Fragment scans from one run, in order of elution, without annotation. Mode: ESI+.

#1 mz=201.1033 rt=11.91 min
(91.053 67); (103.045 72); (105.068 48); (107.055 38); (115.053 52);
(117.056 48); (118.040 95); (119.040 63); (120.042 100); (122.058 28);
(129.059 31); (130.068 27); (132.041 38); (201.105 46)

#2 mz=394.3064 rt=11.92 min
(98.094 5); (107.079 1); (130.063 2); (136.104 1); (312.097 1);
(322.238 1); (350.270 1); (351.289 2); (352.284 1); (378.274 3);
(379.288 16); (380.280 4); (392.242 3); (394.308 100)

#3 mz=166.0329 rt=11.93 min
(94.062 80); (96.040 100); (98.031 7); (103.052 97); (103.100 36);
(105.068 98); (106.994 14); (107.101 50); (122.064 39); (123.981 15);
(125.001 56)

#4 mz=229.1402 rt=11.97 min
(107.050 100); (108.055 8); (115.054 5); (121.073 55); (122.081 85);
(123.091 29)

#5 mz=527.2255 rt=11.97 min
(100.068 17); (104.066 14); (113.053 19); (269.114 48); (292.112 15);
(310.091 16); (312.112 52); (338.117 17); (339.113 15); (396.324 16);
(397.245 16); (404.130 17); (525.227 30); (527.228 100)

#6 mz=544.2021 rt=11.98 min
(98.092 24); (250.113 6); (295.121 6); (380.131 25); (380.311 5);
(381.143 15); (382.154 43); (396.334 8); (398.340 100); (399.342 49);
(400.339 6); (541.262 6); (542.370 7); (544.205 32)

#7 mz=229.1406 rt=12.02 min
(92.033 4); (95.059 8); (96.068 5); (103.050 4); (105.030 6);
(107.050 100); (108.057 14); (120.066 4); (121.073 82); (122.082 73);
(123.088 33); (130.066 5); (135.088 4)

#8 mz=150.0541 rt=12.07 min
(103.061 41); (121.042 9); (122.062 100); (134.052 68)

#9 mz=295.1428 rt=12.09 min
(91.050 15); (99.066 11); (103.053 100); (104.051 12); (105.065 12);
(106.068 14); (113.031 20); (120.077 73); (123.116 35); (277.092 35);
(278.107 18); (278.204 16); (279.118 11); (293.169 18)

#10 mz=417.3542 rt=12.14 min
(98.093 37); (99.094 5); (126.031 7); (267.088 4); (281.091 5);
(295.127 5); (302.095 4); (309.091 5); (314.097 5); (376.174 5);
(398.328 4); (414.315 8); (415.336 60); (417.348 100)

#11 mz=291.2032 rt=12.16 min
(86.094 31); (91.051 100); (92.054 36); (105.066 79); (106.058 30);
(108.057 36); (112.020 27); (130.056 25); (135.113 29); (173.158 25);
(261.080 30); (272.135 24); (273.120 25); (289.222 33)

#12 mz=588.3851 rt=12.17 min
(98.093 13); (269.111 6); (282.071 4); (295.121 5); (297.098 8);
(310.113 4); (311.099 5); (372.246 6); (380.324 7); (460.163 20);
(461.162 5); (517.320 4); (586.233 9); (588.383 100)

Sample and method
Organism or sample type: Bacillus subtilis
MS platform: micrOTOF-Q II
Study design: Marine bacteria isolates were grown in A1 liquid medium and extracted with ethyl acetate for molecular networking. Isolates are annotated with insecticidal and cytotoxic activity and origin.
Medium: A1 liquid medium
Extract: ethyl acetate
Material: bacterial culture extract
Method: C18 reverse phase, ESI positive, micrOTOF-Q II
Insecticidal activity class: A
Project: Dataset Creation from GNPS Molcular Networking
